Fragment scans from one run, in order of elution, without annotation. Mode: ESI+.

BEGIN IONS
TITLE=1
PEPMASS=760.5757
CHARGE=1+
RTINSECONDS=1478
183.9933 100
281.0288 7
504.1985 12
505.2059 10
547.3773 7
575.5590 16
675.3513 9
677.4080 9
742.6055 13
743.5698 15
END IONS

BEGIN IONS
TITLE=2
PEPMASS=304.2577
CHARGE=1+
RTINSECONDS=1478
91.0532 7
93.0697 2
97.9481 2
189.8492 2
212.2340 7
215.1248 8
227.0774 2
263.8096 2
284.2646 2
304.2572 100
END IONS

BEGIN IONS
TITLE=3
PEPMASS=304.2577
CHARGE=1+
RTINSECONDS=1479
113.1055 77
136.9329 20
154.9739 27
204.0372 53
218.9686 43
244.2206 27
261.2669 46
269.1393 30
276.1507 35
287.2013 100
END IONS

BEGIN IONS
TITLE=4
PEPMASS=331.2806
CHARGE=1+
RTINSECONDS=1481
203.1471 7
253.0521 36
255.1332 17
271.2801 13
273.2490 22
275.1946 9
285.2433 15
295.1895 12
303.2802 9
313.3177 100
END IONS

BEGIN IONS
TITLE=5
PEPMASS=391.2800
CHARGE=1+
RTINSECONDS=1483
133.0421 12
148.9390 64
177.1533 20
195.0588 62
251.0022 52
261.0446 24
279.0878 100
285.2000 32
329.3486 13
373.2796 30
END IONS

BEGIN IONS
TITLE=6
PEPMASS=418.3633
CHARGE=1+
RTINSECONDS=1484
255.2271 4
271.2370 6
355.2175 7
365.2812 43
383.2847 100
400.3351 56
401.2513 16
END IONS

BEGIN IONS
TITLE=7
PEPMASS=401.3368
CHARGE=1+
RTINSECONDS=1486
255.2978 4
259.2682 6
273.2237 10
365.4092 15
383.3238 100
384.2452 6
END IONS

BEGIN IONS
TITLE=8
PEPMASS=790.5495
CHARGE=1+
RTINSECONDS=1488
92.0993 6
92.8723 6
99.0674 5
105.9701 5
114.1250 6
184.0708 100
221.0487 6
247.8272 5
391.3635 7
413.0652 6
END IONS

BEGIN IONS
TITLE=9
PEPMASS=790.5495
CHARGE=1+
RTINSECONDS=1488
420.6940 4
440.2217 4
591.4153 9
605.5856 100
660.5219 4
731.5154 37
746.3530 5
772.7369 5
773.5299 11
790.5604 48
END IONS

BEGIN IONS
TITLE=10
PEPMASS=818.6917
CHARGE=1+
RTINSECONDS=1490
184.0908 16
341.7802 16
582.3191 14
633.6106 67
731.6046 32
745.7325 13
758.4712 57
759.6737 66
800.5492 100
801.5155 43
END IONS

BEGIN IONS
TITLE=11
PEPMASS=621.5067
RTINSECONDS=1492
365.0681 14
447.2593 5
463.4174 7
509.4070 6
560.3572 9
561.4506 10
563.6202 7
565.3086 100
603.4863 35
604.4151 25
END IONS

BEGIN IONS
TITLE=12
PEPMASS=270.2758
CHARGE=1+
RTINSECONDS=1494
97.0408 15
158.0886 15
208.1425 6
210.1134 11
212.1316 18
228.0980 8
235.1579 25
242.2299 7
252.2145 100
253.2127 52
END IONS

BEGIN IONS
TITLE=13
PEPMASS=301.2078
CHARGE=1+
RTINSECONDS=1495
147.0904 12
217.1310 7
241.2439 12
245.2300 10
255.2400 21
265.2148 11
270.2946 15
271.3324 27
283.2278 100
284.2321 22
END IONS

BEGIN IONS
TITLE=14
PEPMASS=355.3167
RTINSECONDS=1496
95.0844 5
97.1000 4
103.0741 10
109.0996 6
266.9955 15
285.0058 75
295.1906 100
296.1933 10
313.2005 68
314.2047 6
END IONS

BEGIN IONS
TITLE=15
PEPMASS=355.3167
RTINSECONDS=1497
109.0614 20
127.0160 13
255.1156 5
266.8828 12
295.1375 100
296.2169 10
309.0578 4
320.2097 5
337.2335 43
338.3152 17
END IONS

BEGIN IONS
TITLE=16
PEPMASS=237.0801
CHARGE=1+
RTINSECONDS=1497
116.9666 79
134.9769 10
195.0336 100
237.0809 7
END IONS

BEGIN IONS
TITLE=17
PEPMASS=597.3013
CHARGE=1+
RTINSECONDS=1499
133.0837 15
184.0702 8
219.1714 28
311.2900 15
331.1259 46
341.1451 16
342.1541 7
378.1982 11
387.1891 21
455.1290 100
END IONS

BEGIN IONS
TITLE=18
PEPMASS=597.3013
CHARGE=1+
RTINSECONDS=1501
311.3509 16
340.2198 15
341.1064 19
455.1765 70
537.5266 17
539.4417 16
541.1897 27
561.3274 15
579.3552 100
580.5652 59
END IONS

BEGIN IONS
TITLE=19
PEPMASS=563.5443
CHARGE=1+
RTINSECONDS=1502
100.1112 20
184.0703 35
269.0454 28
282.2753 38
301.2121 18
311.2896 19
425.3554 25
451.0813 28
507.1395 100
508.1426 19
END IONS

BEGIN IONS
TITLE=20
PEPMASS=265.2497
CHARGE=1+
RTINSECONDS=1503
95.0845 7
97.1001 9
109.1000 6
111.1156 6
135.1152 7
149.1306 5
222.9739 11
223.9752 5
247.2390 18
265.2493 100
END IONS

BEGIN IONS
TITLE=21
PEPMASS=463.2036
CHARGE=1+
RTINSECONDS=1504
207.9725 4
208.9811 5
222.9737 4
223.9753 21
224.9759 100
461.1870 7
463.2055 10
END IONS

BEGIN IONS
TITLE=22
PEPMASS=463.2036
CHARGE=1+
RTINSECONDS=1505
235.2162 6
403.1580 7
417.3602 8
426.8788 12
443.2067 7
444.4195 10
445.4547 39
459.2727 11
460.2054 25
461.2065 100
END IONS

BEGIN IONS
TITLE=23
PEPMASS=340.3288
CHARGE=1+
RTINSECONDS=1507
247.2200 38
264.2051 45
265.2444 69
266.2325 16
298.3297 15
308.1499 32
312.2909 15
322.2520 100
323.0613 14
340.3310 28
END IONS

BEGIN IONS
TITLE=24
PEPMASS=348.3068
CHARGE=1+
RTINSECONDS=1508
111.9204 10
126.9228 10
136.0600 100
138.8934 9
215.8011 11
233.0411 15
261.0354 17
291.9384 9
305.0245 31
316.8752 9
END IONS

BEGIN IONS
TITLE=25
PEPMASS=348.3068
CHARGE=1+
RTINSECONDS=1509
136.0273 31
151.0498 63
155.0124 10
217.1721 10
226.1678 14
263.1275 15
278.2627 14
286.2570 22
330.1628 54
331.2110 100
END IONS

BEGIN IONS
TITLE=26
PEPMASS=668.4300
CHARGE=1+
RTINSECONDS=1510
412.2439 23
441.3189 72
497.7449 22
594.4818 34
610.4202 47
613.3849 78
632.9088 23
637.3715 44
650.5038 100
651.4452 77
END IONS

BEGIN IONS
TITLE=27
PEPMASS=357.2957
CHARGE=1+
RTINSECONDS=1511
109.0998 20
115.0375 32
121.0997 30
135.1150 31
227.9221 42
247.2384 24
267.9647 25
287.0025 25
316.8539 100
326.8492 29
END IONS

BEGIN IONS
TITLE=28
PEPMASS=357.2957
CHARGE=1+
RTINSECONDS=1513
115.0248 11
133.0067 6
227.1387 10
245.1058 28
247.1647 17
265.2142 97
283.2204 56
296.2800 8
297.1598 6
339.2420 100
END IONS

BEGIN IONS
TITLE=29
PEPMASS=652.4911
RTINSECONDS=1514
309.1896 25
338.0769 4
396.3978 3
514.4300 4
596.3897 9
634.4580 16
635.4252 100
END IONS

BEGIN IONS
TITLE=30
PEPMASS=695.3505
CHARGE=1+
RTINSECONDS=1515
157.1286 19
184.0714 95
185.0735 19
211.0897 20
437.2108 25
505.3424 26
506.3451 87
507.3524 20
525.1644 25
557.4317 100
END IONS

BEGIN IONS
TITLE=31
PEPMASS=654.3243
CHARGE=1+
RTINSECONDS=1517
228.2750 7
397.2453 10
594.3894 11
596.4306 29
598.2134 25
618.3727 14
619.4233 7
635.8506 15
636.6294 38
637.3848 100
END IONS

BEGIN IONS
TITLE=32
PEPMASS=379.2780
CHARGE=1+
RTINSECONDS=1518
263.3051 12
268.1385 13
317.3294 9
319.2258 100
335.2697 14
336.2291 21
337.7031 9
351.2437 12
361.2960 70
362.0929 17
END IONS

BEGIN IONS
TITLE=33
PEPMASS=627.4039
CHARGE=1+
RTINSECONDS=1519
297.1399 26
311.3589 21
341.3238 100
370.4196 18
371.2882 20
439.4367 38
464.4487 14
567.1257 20
583.5745 23
609.3156 47
END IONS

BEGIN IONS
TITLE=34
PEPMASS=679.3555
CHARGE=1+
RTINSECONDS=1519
133.0846 4
184.0707 100
185.0743 12
301.2071 8
400.9925 8
423.1938 5
491.3276 7
505.3423 10
END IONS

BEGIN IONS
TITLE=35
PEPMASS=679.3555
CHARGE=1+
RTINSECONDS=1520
184.0310 59
301.1516 35
401.2022 30
423.2452 49
491.3387 74
505.4172 100
621.3825 32
660.7524 29
661.4768 50
662.4736 71
END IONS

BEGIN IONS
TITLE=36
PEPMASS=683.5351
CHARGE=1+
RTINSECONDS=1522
369.2468 9
426.9157 19
625.4533 11
627.3290 100
628.3792 18
637.6437 12
638.3227 68
647.3961 23
665.3771 21
666.3522 17
END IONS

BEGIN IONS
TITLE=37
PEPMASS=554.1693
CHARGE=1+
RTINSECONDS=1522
97.0997 6
106.0485 13
117.0681 8
117.0892 7
133.0842 100
177.1098 23
184.0706 8
296.1943 9
314.2036 7
327.1988 7
END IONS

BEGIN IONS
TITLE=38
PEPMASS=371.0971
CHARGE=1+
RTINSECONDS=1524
128.9786 4
146.9471 5
195.0319 3
241.1805 6
259.1463 21
328.9746 16
330.2100 4
353.1544 6
354.2495 4
355.0411 100
END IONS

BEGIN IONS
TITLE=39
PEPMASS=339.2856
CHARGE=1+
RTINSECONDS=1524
95.0845 15
97.1001 11
109.0999 12
121.0997 12
123.1153 6
135.1151 13
149.1305 8
247.2386 9
265.2492 15
339.2854 100
END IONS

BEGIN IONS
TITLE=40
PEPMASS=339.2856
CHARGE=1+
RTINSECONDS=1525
95.0548 7
109.1274 5
121.0495 5
134.9928 7
151.1106 5
185.1400 5
247.1828 45
265.1640 100
283.2881 22
321.2278 23
END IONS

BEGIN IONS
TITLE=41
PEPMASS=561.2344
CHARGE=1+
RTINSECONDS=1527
104.1050 19
146.9799 100
218.1033 43
278.9987 58
297.0084 58
301.2054 23
350.8881 17
487.2184 32
501.2837 43
502.2884 31
END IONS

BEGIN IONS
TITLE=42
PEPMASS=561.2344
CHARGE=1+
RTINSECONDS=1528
451.1287 48
485.3746 15
487.2642 49
501.3368 76
502.3927 26
503.3631 24
531.3655 24
542.5987 17
543.3431 100
544.1743 56
END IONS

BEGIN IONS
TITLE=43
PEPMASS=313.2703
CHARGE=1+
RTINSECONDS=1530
95.0845 11
97.1002 4
103.0742 2
109.1000 7
111.1158 1
123.1154 4
137.1309 2
239.2339 5
257.2444 11
313.2702 100
END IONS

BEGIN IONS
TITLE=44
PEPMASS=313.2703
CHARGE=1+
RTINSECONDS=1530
81.1146 14
95.0820 24
109.1298 23
123.1208 13
125.1261 17
151.1143 13
221.1634 19
239.1804 81
257.1718 100
295.2153 26
END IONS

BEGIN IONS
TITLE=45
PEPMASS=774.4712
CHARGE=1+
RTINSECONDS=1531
183.9606 100
429.3005 10
634.7594 10
671.3395 11
689.3396 14
714.4452 12
716.7170 10
729.4478 12
756.4233 28
757.6775 34
END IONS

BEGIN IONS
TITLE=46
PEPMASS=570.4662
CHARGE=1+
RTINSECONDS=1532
97.1000 3
133.0842 3
215.1247 96
311.2903 100
570.4647 52
END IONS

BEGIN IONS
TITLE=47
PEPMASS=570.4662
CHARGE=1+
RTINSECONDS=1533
215.0751 46
237.2163 14
260.2209 4
311.2949 100
312.3107 11
371.2968 6
395.2561 14
552.5333 7
553.3702 20
562.0272 18
END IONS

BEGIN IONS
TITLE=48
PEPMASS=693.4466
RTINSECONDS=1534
184.0707 13
185.0743 2
210.1060 1
211.0910 1
437.2076 4
505.3427 9
693.4456 100
END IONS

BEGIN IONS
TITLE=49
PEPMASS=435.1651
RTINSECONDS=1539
98.9831 54
130.0846 8
165.0290 14
183.0392 65
208.9504 5
210.9472 17
212.9441 5
228.9994 100
379.1021 15
435.1632 12
END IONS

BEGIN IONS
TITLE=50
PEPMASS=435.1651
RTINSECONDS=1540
182.9792 11
210.9357 6
228.8653 100
320.8042 20
322.8521 58
324.8523 18
379.0473 82
417.3459 5
END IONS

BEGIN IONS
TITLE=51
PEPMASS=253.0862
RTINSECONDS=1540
95.0845 15
108.9253 54
116.9666 40
126.9350 12
132.9613 23
150.9537 14
168.9818 100
192.9999 14
195.0335 35
229.9206 58
END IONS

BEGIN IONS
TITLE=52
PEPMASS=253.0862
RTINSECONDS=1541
169.0534 10
177.0078 11
193.0072 40
195.0099 95
197.2024 6
207.2051 15
211.1007 53
217.2130 22
235.1449 100
236.0059 6
END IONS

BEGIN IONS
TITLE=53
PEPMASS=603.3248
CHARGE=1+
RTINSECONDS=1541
95.0845 18
109.0997 7
121.0996 6
123.1152 4
165.0291 10
183.0392 56
219.1733 4
228.9994 100
379.1023 21
435.1645 35
END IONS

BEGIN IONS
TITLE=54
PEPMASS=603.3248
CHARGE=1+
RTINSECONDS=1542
435.1392 88
517.6268 3
543.2908 5
545.2175 100
585.2861 11
586.3434 5
END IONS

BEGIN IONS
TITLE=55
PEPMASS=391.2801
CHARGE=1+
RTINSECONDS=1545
113.1145 23
148.9806 89
166.9896 16
251.0596 11
261.0511 27
279.0820 100
373.3124 12
374.2817 3
END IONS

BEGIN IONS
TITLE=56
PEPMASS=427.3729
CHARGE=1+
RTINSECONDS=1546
101.0586 48
111.0427 100
129.0530 64
269.2059 4
277.0729 6
315.1106 8
324.3228 5
371.1145 38
371.1726 23
372.1226 5
END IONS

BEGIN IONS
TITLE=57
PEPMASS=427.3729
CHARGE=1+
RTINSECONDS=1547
111.0650 3
129.0384 12
269.1187 100
287.1740 24
371.1450 8
409.2120 9
410.2592 4
END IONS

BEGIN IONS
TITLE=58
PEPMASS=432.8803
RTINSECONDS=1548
208.9070 6
210.8868 10
318.9140 11
320.9105 100
322.9034 81
415.3326 8
END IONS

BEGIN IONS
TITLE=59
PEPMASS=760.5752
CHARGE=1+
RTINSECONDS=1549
184.0065 100
383.2101 7
467.5000 7
505.0859 12
547.3774 8
575.5600 9
700.4255 9
704.5583 12
742.6106 20
743.4431 17
END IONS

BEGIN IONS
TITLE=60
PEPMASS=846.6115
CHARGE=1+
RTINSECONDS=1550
467.2776 8
605.5235 6
639.8357 8
661.6582 100
759.6470 14
761.5348 7
784.7170 7
790.3512 9
828.5400 30
829.8573 13
END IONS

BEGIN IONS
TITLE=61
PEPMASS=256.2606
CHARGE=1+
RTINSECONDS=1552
136.8489 6
156.1304 7
172.2031 16
196.1008 11
197.0505 7
212.2604 6
223.2551 8
228.2742 11
238.2249 100
239.2095 52
END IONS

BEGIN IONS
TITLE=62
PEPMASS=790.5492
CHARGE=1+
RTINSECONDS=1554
184.0913 6
591.4584 5
605.6511 100
667.5837 6
705.4792 10
731.6283 10
747.7538 8
756.1282 9
772.9528 14
773.6365 39
END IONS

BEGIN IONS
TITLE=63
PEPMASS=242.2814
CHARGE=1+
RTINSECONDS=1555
70.0327 16
182.1271 51
196.0310 14
197.1750 10
197.9696 11
200.0406 9
207.1105 16
208.1390 9
224.1816 93
225.1044 100
END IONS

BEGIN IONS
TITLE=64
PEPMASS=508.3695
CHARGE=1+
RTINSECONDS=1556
104.1435 25
181.0041 24
240.0035 61
367.3633 19
421.3368 20
445.3399 30
448.1926 11
449.1813 14
490.3256 100
491.3876 37
END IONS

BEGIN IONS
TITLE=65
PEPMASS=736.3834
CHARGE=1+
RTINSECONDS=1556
100.1108 5
185.0747 3
213.1228 2
546.2493 75
547.2516 11
736.3827 100
END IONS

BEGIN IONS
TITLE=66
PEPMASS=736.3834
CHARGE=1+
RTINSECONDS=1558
184.0518 12
546.2451 100
547.2975 12
637.4637 6
676.4049 9
692.2474 5
700.5674 5
717.6001 6
718.4904 25
719.4017 11
END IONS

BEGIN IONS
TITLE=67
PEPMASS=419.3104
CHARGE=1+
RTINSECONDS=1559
127.0619 58
149.0686 11
221.0926 7
265.2523 16
275.0894 100
293.2227 64
335.1484 8
345.1561 8
359.1995 12
401.2580 48
END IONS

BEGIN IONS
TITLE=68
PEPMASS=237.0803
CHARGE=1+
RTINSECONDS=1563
116.9666 79
134.9769 10
195.0335 100
237.0806 7
END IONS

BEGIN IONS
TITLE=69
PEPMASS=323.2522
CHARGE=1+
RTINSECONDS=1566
91.0530 14
95.0593 6
95.0841 15
97.0997 7
98.9828 28
109.0999 14
123.1151 21
167.0814 6
263.0176 7
323.2524 100
END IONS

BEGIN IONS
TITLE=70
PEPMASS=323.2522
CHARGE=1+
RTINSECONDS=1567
211.0049 16
247.1196 10
253.2517 8
263.0707 16
265.0494 10
277.3177 16
281.2814 16
287.1943 12
305.2479 100
306.1422 22
END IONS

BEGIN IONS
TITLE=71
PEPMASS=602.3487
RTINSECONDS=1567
166.0203 12
219.1716 7
241.1534 1
384.1849 14
602.3483 100
END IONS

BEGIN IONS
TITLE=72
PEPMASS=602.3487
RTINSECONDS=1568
165.9657 18
219.1142 4
241.1519 4
384.2070 70
602.3566 100
END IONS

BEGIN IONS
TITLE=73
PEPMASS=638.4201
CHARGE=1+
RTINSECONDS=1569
204.9081 5
353.1827 5
354.1859 6
355.1905 6
380.3136 8
395.0857 5
526.1724 14
527.1780 31
582.2316 16
583.2382 100
END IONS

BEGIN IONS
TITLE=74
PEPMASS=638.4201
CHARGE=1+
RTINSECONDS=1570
380.3521 3
526.4629 4
527.3233 4
581.3563 4
582.2700 25
583.2730 100
583.9307 4
621.3245 6
END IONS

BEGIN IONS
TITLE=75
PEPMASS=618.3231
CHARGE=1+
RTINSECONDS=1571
400.3384 31
486.3143 44
503.5641 41
520.5807 32
530.6821 37
531.4713 58
533.2415 53
548.5414 78
574.5726 41
600.5016 100
END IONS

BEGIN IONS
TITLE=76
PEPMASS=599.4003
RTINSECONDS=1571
163.1093 3
219.1713 93
220.1747 100
221.1777 37
END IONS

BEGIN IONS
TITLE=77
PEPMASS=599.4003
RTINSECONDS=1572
219.1695 76
220.1054 100
221.0819 38
525.4156 5
526.2372 6
541.2643 3
543.3193 3
581.4102 13
582.2922 35
590.8931 10
END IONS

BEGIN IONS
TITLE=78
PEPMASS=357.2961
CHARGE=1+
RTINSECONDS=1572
95.0844 56
97.1001 38
109.0997 41
115.0375 47
121.0996 100
135.1149 83
149.1305 38
227.9221 46
247.2388 56
316.8536 69
END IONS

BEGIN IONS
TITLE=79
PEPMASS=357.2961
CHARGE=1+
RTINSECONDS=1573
115.0889 5
133.0477 7
227.1669 5
245.1474 19
247.2704 20
265.2188 100
283.2525 71
301.1096 4
339.2826 99
END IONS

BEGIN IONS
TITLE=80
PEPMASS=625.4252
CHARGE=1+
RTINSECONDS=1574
379.3413 26
406.1813 100
407.2411 45
437.2619 25
487.2437 29
565.4799 31
580.9359 43
595.0739 23
607.3911 86
608.5707 27
END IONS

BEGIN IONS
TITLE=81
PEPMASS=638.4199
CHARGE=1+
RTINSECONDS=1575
337.0204 6
353.1794 4
354.1873 8
393.0791 9
394.0796 6
470.1014 5
525.1728 14
526.1755 31
581.2316 16
582.2358 100
END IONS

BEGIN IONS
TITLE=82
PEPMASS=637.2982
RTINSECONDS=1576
353.1834 6
393.0818 8
525.1722 29
581.2338 100
END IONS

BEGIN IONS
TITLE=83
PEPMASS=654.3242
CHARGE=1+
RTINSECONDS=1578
569.1121 5
591.2979 5
636.6066 11
637.3743 100
END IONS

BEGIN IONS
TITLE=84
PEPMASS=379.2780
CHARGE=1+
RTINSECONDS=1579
263.2742 5
305.2372 7
307.0661 5
319.2493 16
321.3065 9
323.3239 22
335.2335 9
337.1740 5
361.2440 100
362.1784 27
END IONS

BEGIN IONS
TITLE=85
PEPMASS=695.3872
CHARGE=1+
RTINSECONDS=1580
413.3065 29
476.2512 49
506.4571 40
594.2741 21
597.5067 22
610.3989 28
635.3789 43
659.4199 48
677.4719 100
678.6821 36
END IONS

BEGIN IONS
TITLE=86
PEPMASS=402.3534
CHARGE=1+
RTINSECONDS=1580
156.1363 6
174.1467 35
269.2443 100
283.2596 12
384.3445 3
402.3530 86
END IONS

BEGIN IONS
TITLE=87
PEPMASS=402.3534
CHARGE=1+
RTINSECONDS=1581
174.1527 16
269.2431 100
283.3361 13
384.3509 17
385.3496 8
END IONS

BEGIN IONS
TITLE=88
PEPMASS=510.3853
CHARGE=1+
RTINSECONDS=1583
104.0448 16
240.1384 3
241.1090 3
449.3207 6
450.2650 4
451.3010 6
492.3423 14
493.4575 100
END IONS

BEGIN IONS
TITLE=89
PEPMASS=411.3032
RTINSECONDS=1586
216.9518 100
223.1837 4
323.2532 5
351.1859 6
367.2050 7
369.2094 31
375.3213 4
383.3149 3
392.7215 6
393.3663 27
END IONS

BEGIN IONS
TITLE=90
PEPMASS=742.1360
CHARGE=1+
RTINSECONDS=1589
146.9797 23
162.9109 12
184.0707 100
219.1710 30
220.1748 20
227.1970 10
306.0666 11
537.5173 15
602.3473 18
683.4864 23
END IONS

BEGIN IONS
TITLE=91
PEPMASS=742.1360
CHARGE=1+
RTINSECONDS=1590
219.1604 6
523.3547 8
601.0558 38
602.3590 11
682.4774 23
683.5078 59
684.3820 6
723.6337 14
725.0044 100
725.6641 6
END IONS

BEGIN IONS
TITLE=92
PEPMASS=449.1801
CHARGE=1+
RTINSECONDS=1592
117.0086 100
147.0187 46
149.0342 11
165.0290 25
179.0445 13
213.0046 14
243.0150 69
361.0920 11
417.1535 12
449.1803 12
END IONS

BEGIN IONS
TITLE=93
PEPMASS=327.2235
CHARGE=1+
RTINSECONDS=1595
95.0844 10
98.9830 22
105.0325 4
109.0998 6
153.0681 9
224.9754 6
233.0331 16
251.0425 7
266.9832 5
327.2227 100
END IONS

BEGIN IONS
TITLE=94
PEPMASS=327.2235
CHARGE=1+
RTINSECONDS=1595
88.0044 29
207.1911 9
239.2177 14
250.9490 100
267.0672 19
269.2486 8
271.2974 9
284.9708 11
309.2420 36
310.2656 12
END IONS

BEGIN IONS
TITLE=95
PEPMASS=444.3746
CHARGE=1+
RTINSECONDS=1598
305.1951 40
310.7126 43
311.3659 47
325.2596 19
369.1833 32
384.0959 32
409.1394 24
426.3661 95
427.3141 100
436.0756 37
END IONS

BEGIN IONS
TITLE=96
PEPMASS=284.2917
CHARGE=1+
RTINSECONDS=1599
212.1835 7
219.1763 7
228.2436 11
231.1790 11
238.9706 11
242.2711 23
249.2043 15
266.2857 100
267.2310 85
273.1010 7
END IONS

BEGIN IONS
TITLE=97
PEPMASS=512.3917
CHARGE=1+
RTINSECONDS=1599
104.1057 100
105.1090 34
106.1094 4
124.9981 3
184.0706 17
185.0743 7
186.0750 5
512.3901 58
END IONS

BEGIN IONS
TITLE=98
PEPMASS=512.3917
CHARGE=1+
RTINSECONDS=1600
104.1160 30
106.1120 25
327.2805 30
434.2227 32
435.2441 55
452.2969 22
453.4755 32
480.1751 23
494.4350 91
495.4379 100
END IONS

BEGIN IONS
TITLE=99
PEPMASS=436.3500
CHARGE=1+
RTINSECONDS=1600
98.9831 1
124.9984 16
184.0710 15
436.3493 100
END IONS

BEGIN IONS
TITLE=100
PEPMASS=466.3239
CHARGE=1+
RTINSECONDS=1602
312.3142 32
448.3121 100
449.3390 10
END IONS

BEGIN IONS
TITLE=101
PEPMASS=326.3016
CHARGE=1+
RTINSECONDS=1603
88.0538 100
134.1498 3
183.1200 5
239.2758 5
265.9581 15
267.2462 7
268.2946 3
284.2438 4
308.2607 26
309.2110 17
END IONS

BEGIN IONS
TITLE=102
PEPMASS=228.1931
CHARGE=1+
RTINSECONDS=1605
175.0796 30
193.0652 81
210.1341 17
211.0845 100
END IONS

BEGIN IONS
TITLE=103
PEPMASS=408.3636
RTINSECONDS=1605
92.9001 7
164.1011 8
178.1180 9
193.2399 7
206.1498 17
221.1725 22
248.1591 14
250.1745 100
266.1685 33
267.1729 11
END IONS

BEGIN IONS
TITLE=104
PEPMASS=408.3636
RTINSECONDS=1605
221.0589 49
248.3077 19
249.1954 25
250.1980 100
266.2674 48
301.2099 18
362.3963 47
389.8795 55
391.2355 26
406.3432 45
END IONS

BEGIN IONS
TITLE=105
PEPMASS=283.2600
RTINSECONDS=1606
167.2168 4
171.1123 6
177.0336 5
199.2190 4
211.2323 6
227.2514 7
247.2845 20
248.2860 22
265.1984 100
266.2439 27
END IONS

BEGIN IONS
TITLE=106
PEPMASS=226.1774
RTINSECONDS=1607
163.1757 3
173.1313 28
191.0933 33
208.0927 100
209.0922 62
END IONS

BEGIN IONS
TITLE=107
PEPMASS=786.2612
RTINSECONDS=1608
184.0180 39
568.2928 7
701.4753 6
703.2213 15
727.6193 7
728.4332 7
730.3279 100
748.4248 4
759.4185 15
769.6189 7
END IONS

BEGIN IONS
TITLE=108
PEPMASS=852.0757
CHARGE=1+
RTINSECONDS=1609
667.6001 5
764.7281 13
765.7079 5
766.5873 4
767.5863 6
792.6215 5
793.6572 14
833.9054 7
834.9564 100
835.6615 6
END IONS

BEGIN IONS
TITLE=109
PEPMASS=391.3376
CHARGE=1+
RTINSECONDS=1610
93.0536 22
97.1000 14
101.0588 18
115.0739 17
119.0688 19
131.0686 68
133.0842 32
149.0214 100
149.0790 63
167.0893 33
END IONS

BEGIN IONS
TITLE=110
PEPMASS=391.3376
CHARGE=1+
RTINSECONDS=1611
130.9941 29
132.9988 11
148.9979 74
167.0269 54
279.1007 25
281.2289 31
299.2358 75
317.2647 14
355.2556 11
373.2787 100
END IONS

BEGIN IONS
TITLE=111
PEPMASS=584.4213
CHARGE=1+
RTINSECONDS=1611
104.1059 100
184.0710 20
584.4214 50
END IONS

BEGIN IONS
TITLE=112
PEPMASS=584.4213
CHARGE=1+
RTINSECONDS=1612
219.1792 33
220.1719 20
311.3383 35
371.2234 41
524.1325 30
525.3458 43
526.4554 29
566.5748 67
567.4332 100
575.8655 22
END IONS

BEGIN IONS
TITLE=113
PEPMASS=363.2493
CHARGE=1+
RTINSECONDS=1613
95.0846 6
100.9820 5
109.0997 7
125.0126 6
137.8469 5
149.0213 100
203.1818 5
251.0442 7
307.1052 9
345.2715 5
END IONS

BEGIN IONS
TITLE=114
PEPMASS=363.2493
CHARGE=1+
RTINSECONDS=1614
99.0782 30
148.9990 11
246.9995 100
265.1651 28
345.2627 11
END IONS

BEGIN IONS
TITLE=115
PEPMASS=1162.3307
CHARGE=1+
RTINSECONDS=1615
378.0302 4
395.8649 6
438.0080 9
524.0438 17
570.0036 20
600.0287 7
601.0364 6
602.0297 100
END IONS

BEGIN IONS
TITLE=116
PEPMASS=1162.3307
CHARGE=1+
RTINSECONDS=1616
570.0716 15
600.1962 4
601.3599 9
602.0530 67
656.1735 7
657.4719 17
658.1791 100
1079.3301 24
1144.6925 5
END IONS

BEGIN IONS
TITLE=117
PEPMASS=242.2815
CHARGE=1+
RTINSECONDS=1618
122.0381 4
147.0595 9
169.2052 6
200.1278 6
207.0978 4
224.1884 45
225.1462 100
227.2809 3
END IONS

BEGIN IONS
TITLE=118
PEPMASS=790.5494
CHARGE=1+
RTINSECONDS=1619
184.1019 5
605.6605 100
606.6506 5
661.0109 5
705.3210 4
731.4438 16
732.4698 5
754.5236 4
772.7245 12
773.6920 11
END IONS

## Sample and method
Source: Homo sapiens
MS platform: LTQ Orbitrap Velos
Preparation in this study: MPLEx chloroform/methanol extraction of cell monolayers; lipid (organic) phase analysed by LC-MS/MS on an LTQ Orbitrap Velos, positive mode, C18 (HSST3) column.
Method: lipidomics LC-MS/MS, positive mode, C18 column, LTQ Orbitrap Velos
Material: cultured lung cells, lipid extract
Treatment: mock infection
Time: 48 h
Strain: Calu-3
Extract: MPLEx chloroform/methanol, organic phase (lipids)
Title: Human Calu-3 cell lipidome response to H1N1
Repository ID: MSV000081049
